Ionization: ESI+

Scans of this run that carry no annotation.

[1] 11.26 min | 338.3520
(281.066,599) (265.020,230) (248.997,900) (207.030,378) (191.001,256)
(135.122,287) (114.099,263) (111.086,300) (109.107,194) (107.088,999)
(97.105,638) (97.070,430) (95.090,737) (93.073,734) (85.108,177)
(83.090,641) (81.076,622) (79.059,217) (77.044,209) (72.085,183)
(69.074,293) (67.059,175)

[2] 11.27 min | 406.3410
(364.103,124) (360.343,112) (320.102,178) (281.060,396) (281.048,139)
(265.039,107) (265.024,270) (250.973,71) (248.992,429) (235.153,80)
(233.164,80) (224.963,93) (197.121,76) (196.205,324) (165.018,171)
(154.026,71) (149.051,419) (147.069,999) (145.111,132) (131.041,258)
(109.102,76) (97.002,73)

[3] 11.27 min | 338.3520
(282.065,415) (281.065,847) (267.010,323) (265.035,437) (250.981,307)
(248.996,999) (207.040,201) (183.127,173) (121.107,235) (111.086,286)
(109.105,235) (107.090,528) (105.077,187) (100.079,392) (97.106,497)
(97.069,307) (95.091,778) (93.074,441) (86.063,271) (85.106,182)
(83.090,519) (81.074,605)

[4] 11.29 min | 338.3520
(282.060,413) (281.060,824) (267.002,242) (266.032,230) (265.031,833)
(249.999,460) (248.998,999) (207.041,191) (135.120,242) (121.107,189)
(109.106,198) (107.089,295) (100.079,213) (97.105,456) (97.069,370)
(95.090,285) (93.073,352) (91.062,178) (83.089,353) (81.073,220)
(79.058,215) (69.075,209)

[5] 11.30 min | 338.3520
(282.066,208) (281.065,984) (266.033,181) (265.028,999) (251.000,226)
(250.976,404) (249.998,372) (248.995,934) (207.035,259) (121.107,302)
(109.106,176) (107.088,428) (97.105,442) (97.069,169) (95.090,490)
(93.075,440) (86.102,188) (86.064,208) (83.089,516) (81.074,467)
(79.058,325) (69.073,413)

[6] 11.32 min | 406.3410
(362.369,77) (360.362,97) (360.339,209) (335.359,175) (281.057,104)
(267.000,108) (265.032,280) (249.000,169) (217.047,75) (205.022,59)
(196.117,85) (191.010,57) (181.000,77) (153.020,59) (149.055,68)
(149.044,261) (147.071,999) (133.105,61) (111.081,61) (105.072,53)
(92.983,57) (73.049,69)

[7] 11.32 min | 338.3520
(281.066,391) (265.031,688) (250.992,208) (248.993,881) (205.024,238)
(121.106,397) (114.128,287) (114.101,205) (109.105,283) (107.088,999)
(100.078,515) (99.080,287) (97.106,659) (95.091,942) (93.075,880)
(91.059,452) (86.107,258) (83.089,873) (81.073,334) (79.057,397)
(77.041,277) (67.060,262)

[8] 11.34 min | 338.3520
(294.342,141) (237.889,147) (136.124,158) (135.120,324) (123.124,292)
(114.096,263) (107.092,206) (100.080,145) (97.106,539) (97.071,450)
(95.090,686) (93.073,650) (91.058,475) (86.065,416) (85.106,189)
(83.091,999) (81.076,412) (79.059,578) (77.042,204) (77.008,137)
(69.073,619) (55.056,175)

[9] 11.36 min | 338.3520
(248.998,148) (170.196,150) (135.124,251) (121.108,263) (111.088,185)
(109.104,312) (107.091,499) (100.115,140) (100.081,494) (97.107,560)
(97.069,171) (95.090,999) (93.075,433) (91.057,310) (85.106,143)
(83.092,534) (83.055,183) (81.077,171) (79.057,438) (71.090,150)
(69.076,663) (55.061,239)

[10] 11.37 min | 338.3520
(296.346,233) (135.126,92) (121.110,196) (119.088,127) (114.095,90)
(111.090,301) (109.105,247) (107.090,324) (100.077,166) (97.105,196)
(97.068,360) (95.088,999) (93.074,486) (91.057,170) (86.063,306)
(83.089,571) (83.054,91) (81.074,506) (79.058,236) (72.047,95)
(69.074,189) (55.061,115)

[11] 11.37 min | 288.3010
(270.291,158) (250.982,82) (249.002,82) (226.259,126) (205.111,80)
(203.047,89) (157.959,112) (148.982,82) (143.091,92) (134.075,62)
(123.092,85) (116.984,123) (108.095,92) (106.091,473) (102.104,84)
(102.098,198) (102.092,79) (100.082,72) (88.078,999) (74.064,61)
(71.090,79) (70.069,432)

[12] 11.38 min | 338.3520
(320.336,254) (229.113,319) (135.122,447) (125.100,190) (121.109,470)
(111.126,218) (111.088,262) (109.105,375) (107.091,524) (98.111,290)
(97.106,826) (97.068,321) (95.092,999) (93.075,644) (91.059,627)
(83.090,986) (81.074,750) (80.062,213) (79.060,850) (77.044,200)
(69.074,514) (67.058,462)

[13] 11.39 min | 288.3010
(270.284,435) (250.977,140) (249.984,81) (226.270,271) (212.005,63)
(207.121,68) (178.973,107) (156.160,77) (156.098,81) (151.133,59)
(144.108,63) (107.096,107) (106.091,999) (106.070,135) (103.063,77)
(99.975,57) (94.061,59) (89.088,109) (88.079,905) (71.080,63)
(70.071,192) (68.043,116)

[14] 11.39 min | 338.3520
(143.090,185) (142.162,174) (135.126,644) (121.106,338) (111.124,255)
(111.086,370) (109.105,481) (107.091,659) (105.076,189) (97.106,427)
(97.066,183) (95.091,991) (94.079,178) (93.074,637) (91.059,514)
(84.090,248) (83.090,714) (81.074,999) (79.059,512) (71.088,293)
(69.071,233) (67.059,332)

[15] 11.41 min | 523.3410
(523.342,234) (464.324,204) (463.318,999) (404.304,65) (403.297,324)
(382.315,81) (381.312,461) (366.277,59) (365.279,132) (305.263,54)
(265.262,86) (181.054,58) (159.072,90) (149.140,51) (135.120,66)
(123.118,62) (121.107,114) (109.106,103) (97.107,69) (95.090,133)
(93.075,58) (81.071,55)

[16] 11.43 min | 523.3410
(523.345,194) (464.321,184) (463.316,999) (443.340,34) (404.292,51)
(403.294,281) (382.315,71) (381.315,256) (366.287,62) (365.277,146)
(265.262,92) (181.054,76) (159.074,49) (135.123,55) (121.105,44)
(109.105,68) (107.091,35) (97.107,67) (95.087,101) (93.073,74)
(83.092,47) (81.075,50)

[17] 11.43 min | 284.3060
(284.305,999) (158.161,7) (144.141,17) (130.127,51) (117.111,5)
(116.112,106) (114.097,11) (103.099,7) (102.096,65) (101.085,5)
(100.080,38) (95.090,7) (88.081,10) (85.105,8) (81.072,6)
(72.048,80) (71.090,12) (69.075,5)

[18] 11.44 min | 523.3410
(523.336,184) (465.318,91) (464.320,317) (463.317,999) (403.297,423)
(382.304,92) (381.314,450) (367.281,76) (366.279,105) (365.272,253)
(282.049,70) (265.261,77) (181.056,183) (159.070,164) (135.127,123)
(109.104,160) (107.093,71) (97.100,153) (95.090,162) (93.073,84)
(83.091,73) (81.075,97)

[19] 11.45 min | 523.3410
(523.335,134) (465.320,50) (464.323,236) (463.319,999) (403.295,178)
(382.316,57) (381.311,155) (367.271,64) (365.289,92) (298.341,48)
(270.302,68) (267.257,64) (247.255,46) (207.044,42) (159.078,43)
(121.105,108) (109.105,117) (107.092,59) (97.107,235) (95.090,231)
(83.093,68) (81.075,140)

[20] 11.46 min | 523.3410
(523.341,170) (464.323,151) (463.316,999) (403.299,233) (382.311,135)
(381.313,364) (365.273,265) (326.983,109) (298.350,109) (265.266,102)
(247.252,209) (212.013,82) (201.131,111) (181.066,95) (167.048,112)
(109.102,190) (108.942,81) (95.093,145) (93.077,101) (85.072,73)
(83.090,79) (81.076,135)

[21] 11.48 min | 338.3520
(284.300,216) (197.125,133) (149.137,167) (139.186,144) (125.097,146)
(122.112,224) (121.105,404) (111.119,218) (111.086,387) (109.108,161)
(107.092,525) (100.081,256) (97.105,775) (97.070,474) (95.090,652)
(93.072,743) (91.060,597) (83.090,737) (82.078,288) (81.074,999)
(79.059,400) (69.073,155)

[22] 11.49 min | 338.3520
(296.340,143) (139.113,240) (135.125,166) (125.102,266) (121.108,222)
(111.080,380) (109.108,168) (107.092,812) (105.068,160) (97.105,462)
(97.067,244) (96.096,254) (95.092,771) (93.074,501) (91.061,153)
(86.065,217) (83.090,999) (81.074,551) (81.059,164) (79.060,388)
(71.091,283) (69.073,265)

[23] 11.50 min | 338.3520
(173.130,213) (149.141,196) (135.124,558) (125.111,256) (121.106,297)
(111.086,306) (109.107,260) (107.092,340) (100.080,393) (97.106,521)
(97.072,336) (95.091,999) (93.076,758) (91.058,245) (86.066,209)
(83.089,528) (81.075,549) (79.058,397) (77.041,313) (72.086,315)
(71.090,224) (69.073,340)

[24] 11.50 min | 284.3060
(284.304,999) (158.160,5) (144.143,17) (142.131,5) (130.127,52)
(128.113,7) (117.115,8) (116.111,101) (114.095,9) (102.096,70)
(100.081,42) (95.091,7) (88.079,10) (85.107,6) (72.049,70)
(71.090,8) (55.055,5)

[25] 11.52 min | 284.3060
(284.304,999) (270.287,8) (242.252,7) (184.181,7) (158.156,6)
(150.072,9) (144.146,16) (138.960,17) (131.134,5) (130.127,40)
(116.113,132) (106.091,8) (103.098,7) (102.095,67) (100.081,41)
(95.090,5) (88.079,30) (87.070,9) (81.074,11) (72.048,54)
(71.089,21) (70.069,12)

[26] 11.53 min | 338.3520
(164.157,156) (149.139,215) (148.098,158) (135.123,207) (121.105,295)
(114.093,139) (111.121,171) (109.105,382) (107.093,375) (100.078,204)
(97.106,447) (97.072,192) (95.089,559) (93.074,999) (91.059,139)
(85.107,162) (85.066,135) (83.090,603) (81.075,447) (79.060,422)
(77.043,198) (69.071,274)

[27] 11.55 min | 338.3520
(144.103,214) (135.122,423) (133.106,238) (121.107,247) (119.090,262)
(114.096,174) (109.106,262) (107.089,412) (100.083,177) (97.105,523)
(97.069,582) (95.091,999) (93.075,708) (91.059,201) (86.063,190)
(85.106,172) (83.091,770) (82.069,255) (81.074,691) (77.047,359)
(69.074,408) (67.059,214)

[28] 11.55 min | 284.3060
(284.304,999) (276.917,22) (209.009,20) (144.144,41) (139.081,18)
(138.956,29) (130.132,125) (117.116,20) (116.114,115) (108.069,26)
(106.092,77) (102.094,80) (101.085,60) (100.081,26) (95.091,37)
(88.080,126) (87.072,38) (86.100,17) (85.104,32) (72.049,77)
(71.090,45) (70.067,19)

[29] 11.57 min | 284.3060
(284.304,999) (282.289,39) (268.269,28) (173.079,19) (156.970,65)
(148.968,24) (130.126,72) (118.086,23) (117.114,21) (116.113,144)
(114.093,25) (106.089,142) (102.097,82) (100.081,96) (93.075,30)
(88.079,63) (87.050,23) (85.099,33) (82.074,50) (72.048,147)
(71.091,32) (70.067,32)

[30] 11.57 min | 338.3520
(183.104,318) (158.190,244) (155.092,184) (135.124,193) (125.103,184)
(121.108,551) (111.122,349) (111.085,244) (109.104,228) (105.075,239)
(100.080,256) (97.106,902) (97.069,423) (95.090,511) (93.075,506)
(91.058,295) (86.066,316) (83.091,927) (81.075,999) (77.044,181)
(71.090,297) (69.075,402)

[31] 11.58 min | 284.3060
(284.306,999) (270.290,64) (269.004,49) (250.975,37) (226.259,38)
(224.046,45) (196.979,43) (144.146,54) (138.957,162) (137.111,31)
(116.111,136) (108.070,58) (106.092,75) (102.093,117) (100.081,125)
(95.091,114) (93.070,40) (88.082,132) (74.066,37) (71.092,57)
(70.067,40) (57.036,48)

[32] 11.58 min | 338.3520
(211.152,187) (135.121,354) (125.100,194) (121.106,409) (114.099,379)
(111.118,194) (109.106,368) (107.092,672) (97.106,843) (97.069,498)
(96.091,263) (95.090,999) (94.083,180) (93.075,983) (91.056,273)
(86.101,189) (83.089,949) (82.069,180) (81.075,723) (79.059,658)
(72.087,169) (69.073,756)

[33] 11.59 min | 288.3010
(288.299,920) (270.289,273) (261.115,72) (250.973,70) (214.067,192)
(185.140,83) (184.011,72) (156.972,90) (151.129,83) (150.072,140)
(140.114,68) (137.036,66) (132.987,138) (121.056,72) (106.092,999)
(97.071,85) (91.031,72) (89.081,262) (88.080,973) (85.105,170)
(77.937,94) (70.068,258)

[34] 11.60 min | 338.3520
(338.348,188) (265.032,262) (135.122,974) (129.073,188) (125.103,249)
(121.103,452) (119.093,208) (111.085,659) (109.107,465) (107.090,437)
(100.078,198) (97.106,620) (97.069,875) (95.091,803) (93.074,648)
(91.061,325) (86.064,249) (83.089,480) (81.072,999) (79.057,295)
(69.074,610) (67.058,180)

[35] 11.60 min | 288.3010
(288.299,600) (282.781,85) (270.292,172) (248.997,119) (221.106,68)
(203.142,62) (203.120,62) (189.021,57) (179.099,59) (150.073,138)
(145.109,62) (128.066,85) (106.091,827) (102.093,136) (98.068,62)
(93.073,53) (88.080,999) (85.108,89) (70.078,112) (70.068,371)
(68.054,70) (67.053,55)

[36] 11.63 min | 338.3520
(149.138,174) (135.118,358) (131.051,232) (128.112,159) (121.108,183)
(119.091,154) (111.084,215) (109.105,460) (107.090,463) (105.075,226)
(100.079,187) (97.105,630) (97.071,334) (95.090,624) (93.073,492)
(91.060,212) (83.090,999) (81.073,473) (79.059,393) (77.042,237)
(69.074,555) (67.059,271)

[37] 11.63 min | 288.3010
(288.299,641) (271.287,168) (270.282,129) (269.122,87) (252.946,62)
(251.001,184) (234.111,74) (219.123,104) (191.089,57) (190.163,61)
(165.079,98) (135.124,61) (109.103,81) (106.092,914) (102.098,240)
(100.078,55) (89.074,79) (88.080,999) (85.105,87) (71.089,57)
(70.071,462) (57.072,53)

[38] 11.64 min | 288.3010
(271.293,38) (270.287,99) (264.276,41) (248.988,59) (244.271,52)
(210.142,52) (207.018,55) (205.036,46) (195.122,58) (177.072,63)
(176.035,38) (173.126,48) (124.098,35) (122.035,37) (106.091,467)
(102.100,106) (95.089,71) (89.088,36) (88.081,999) (85.100,126)
(77.036,68) (70.070,326)

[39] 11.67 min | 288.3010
(288.297,659) (282.794,287) (270.293,127) (250.989,137) (248.999,84)
(246.196,51) (205.017,104) (156.970,58) (142.071,45) (140.958,94)
(139.113,86) (122.103,45) (121.078,46) (109.083,61) (106.095,91)
(106.086,319) (102.093,180) (88.080,999) (71.073,115) (70.069,364)
(68.054,63) (57.073,49)

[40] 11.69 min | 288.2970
(288.299,812) (271.294,57) (270.295,162) (250.978,113) (244.271,71)
(223.025,61) (202.089,57) (172.132,53) (159.105,55) (153.016,55)
(139.957,117) (107.095,97) (106.093,594) (105.076,86) (96.081,52)
(91.061,53) (88.079,999) (85.103,73) (81.078,63) (71.089,105)
(70.068,542) (55.044,75)

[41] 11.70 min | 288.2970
(288.297,457) (271.296,176) (270.291,155) (250.977,80) (242.251,70)
(207.012,49) (182.144,51) (173.062,119) (155.097,59) (150.071,51)
(139.972,58) (138.964,174) (106.090,352) (103.099,101) (103.055,47)
(102.093,155) (89.077,122) (88.080,999) (85.107,108) (79.062,52)
(71.084,84) (70.071,183)

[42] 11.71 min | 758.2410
(416.049,36) (415.052,61) (355.081,72) (343.027,38) (342.030,90)
(341.029,408) (326.977,195) (324.998,32) (299.070,45) (283.060,63)
(282.060,177) (281.060,999) (268.991,36) (267.010,87) (265.028,48)
(225.049,34) (222.091,33) (221.091,290) (207.039,161) (149.051,153)
(147.072,300) (73.051,56)

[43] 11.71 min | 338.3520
(299.325,310) (298.325,939) (278.893,223) (248.982,147) (196.188,161)
(135.122,375) (121.105,179) (114.097,168) (111.118,147) (111.083,228)
(107.091,467) (105.073,297) (100.082,331) (97.104,425) (97.071,308)
(95.093,443) (93.074,744) (83.088,999) (81.074,487) (79.060,273)
(69.074,548) (67.058,271)

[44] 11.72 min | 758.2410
(415.050,66) (355.081,53) (343.026,49) (342.028,106) (341.029,460)
(327.976,59) (326.977,211) (324.996,55) (299.072,32) (283.058,79)
(282.060,177) (281.061,999) (268.007,30) (267.008,113) (265.031,50)
(222.092,33) (221.092,265) (209.021,48) (207.040,160) (149.051,170)
(147.071,352) (73.051,61)

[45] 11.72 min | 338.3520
(298.336,401) (298.317,999) (296.330,157) (123.123,209) (121.121,170)
(121.108,483) (114.095,190) (111.084,235) (109.106,322) (107.090,204)
(97.105,190) (97.072,613) (96.090,174) (95.091,613) (93.075,213)
(91.058,305) (85.107,166) (83.089,704) (83.055,192) (81.073,622)
(79.057,359) (72.049,172)

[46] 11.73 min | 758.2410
(415.050,52) (355.079,54) (343.028,49) (342.030,95) (341.029,450)
(327.981,58) (326.977,171) (324.998,56) (299.071,38) (283.058,74)
(282.061,164) (281.061,999) (267.008,91) (265.031,35) (225.050,29)
(221.092,274) (209.019,44) (207.040,151) (149.051,162) (148.072,33)
(147.072,311) (73.051,63)

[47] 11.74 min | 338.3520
(299.328,149) (298.319,999) (136.122,139) (135.121,101) (132.083,115)
(119.088,107) (111.119,118) (111.087,134) (109.106,214) (105.074,122)
(97.107,313) (97.069,254) (95.090,376) (93.074,316) (91.060,169)
(86.065,140) (83.089,565) (81.073,217) (79.058,350) (77.041,114)
(69.075,313) (67.059,109)

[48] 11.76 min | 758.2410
(415.051,75) (355.080,76) (343.028,42) (342.030,93) (341.029,482)
(327.975,39) (326.976,205) (324.996,51) (299.070,39) (283.058,66)
(282.062,193) (281.061,999) (268.989,36) (267.009,99) (225.049,33)
(222.095,39) (221.092,256) (207.040,135) (149.051,172) (148.072,36)
(147.071,325) (73.051,79)

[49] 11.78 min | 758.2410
(415.051,70) (355.079,84) (343.027,56) (342.030,86) (341.029,443)
(327.974,34) (326.976,227) (324.997,57) (299.074,41) (283.058,64)
(282.061,190) (281.061,999) (267.009,89) (265.030,42) (222.094,39)
(221.092,282) (209.020,40) (207.040,115) (149.050,192) (148.072,33)
(147.071,312) (73.051,87)

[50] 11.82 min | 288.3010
(288.300,685) (274.118,67) (270.283,213) (259.169,72) (191.086,187)
(180.011,107) (174.079,65) (157.985,65) (157.971,74) (144.921,74)
(137.106,163) (124.093,176) (119.063,87) (106.092,642) (103.098,65)
(102.096,292) (101.076,72) (91.055,83) (88.079,999) (85.110,96)
(78.046,76) (70.069,407)

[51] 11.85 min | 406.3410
(361.334,460) (322.158,196) (320.000,999) (289.278,288) (274.176,215)
(229.919,276) (226.981,282) (206.084,270) (180.114,215) (173.131,245)
(171.112,196) (159.110,521) (147.129,294) (145.105,293) (141.984,643)
(141.007,215) (135.121,319) (133.104,208) (123.101,233) (109.105,454)
(97.107,398) (95.091,502)

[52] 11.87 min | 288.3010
(288.301,726) (277.191,121) (275.008,63) (271.297,60) (270.283,367)
(250.979,96) (248.996,52) (228.236,90) (222.951,67) (184.109,60)
(179.005,123) (149.086,123) (148.092,58) (145.066,48) (129.078,58)
(125.074,48) (106.092,365) (105.076,81) (93.070,88) (88.081,999)
(88.022,50) (70.068,342)

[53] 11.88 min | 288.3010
(277.095,171) (270.293,384) (242.258,203) (232.219,80) (215.155,78)
(207.018,103) (206.021,141) (193.024,70) (179.005,68) (162.104,68)
(156.098,65) (153.009,98) (145.104,68) (119.088,128) (106.092,873)
(103.102,120) (102.097,833) (98.107,83) (89.088,146) (88.078,999)
(71.072,346) (70.069,196)

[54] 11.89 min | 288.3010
(288.299,779) (250.965,97) (249.002,113) (240.943,127) (222.947,72)
(221.144,72) (217.107,115) (206.013,70) (203.006,86) (157.980,86)
(148.090,90) (124.093,127) (121.103,99) (120.091,80) (106.090,730)
(105.074,107) (102.100,105) (89.082,84) (88.081,999) (71.088,111)
(70.069,601) (67.058,80)

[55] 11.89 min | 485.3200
(444.349,524) (442.329,999) (441.322,852) (416.880,786) (416.842,475)
(415.227,671) (413.828,573) (363.930,442) (307.016,704) (249.175,540)
(240.242,754) (210.045,754) (198.084,491) (197.132,409) (159.108,508)
(149.143,557) (139.055,475) (138.060,540) (133.047,475) (131.088,442)
(95.092,917) (73.051,409)

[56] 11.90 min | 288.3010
(288.304,513) (270.296,146) (259.117,48) (253.966,47) (250.978,50)
(249.005,89) (233.137,44) (222.947,87) (219.007,44) (206.028,47)
(205.031,131) (203.009,47) (109.032,42) (107.097,105) (107.075,101)
(106.091,881) (102.097,94) (88.082,999) (85.106,44) (72.092,45)
(71.069,84) (70.069,442)

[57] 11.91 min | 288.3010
(288.297,971) (271.266,129) (271.164,104) (270.285,329) (268.007,70)
(250.976,169) (248.993,116) (222.159,114) (207.003,109) (206.033,70)
(203.014,114) (187.077,85) (183.126,78) (137.112,70) (124.096,85)
(115.057,135) (106.090,999) (102.099,179) (98.110,70) (88.078,878)
(71.074,67) (70.069,375)

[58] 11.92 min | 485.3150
(485.321,604) (458.349,999) (441.319,376) (358.028,830) (350.091,311)
(319.321,363) (312.303,311) (290.965,337) (273.196,402) (267.183,324)
(245.136,350) (241.240,999) (240.236,311) (184.209,311) (173.097,428)
(167.107,350) (158.105,363) (144.085,350) (119.086,298) (107.087,337)
(95.091,298) (93.076,298)

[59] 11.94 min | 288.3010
(288.302,347) (277.096,67) (270.288,227) (250.981,136) (250.001,80)
(249.002,97) (222.943,78) (207.025,58) (205.024,66) (145.103,58)
(131.084,138) (120.070,74) (108.093,58) (106.091,464) (105.075,90)
(102.105,129) (102.091,102) (91.054,147) (88.080,999) (83.095,62)
(79.058,57) (70.070,406)

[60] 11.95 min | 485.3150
(485.319,999) (455.240,391) (447.319,491) (441.303,327) (411.232,479)
(400.015,491) (384.961,327) (314.672,365) (242.993,340) (241.226,491)
(236.146,327) (186.141,642) (180.071,365) (160.116,466) (157.109,668)
(156.149,529) (155.001,340) (147.119,428) (141.076,504) (134.110,769)
(101.116,466) (81.076,353)
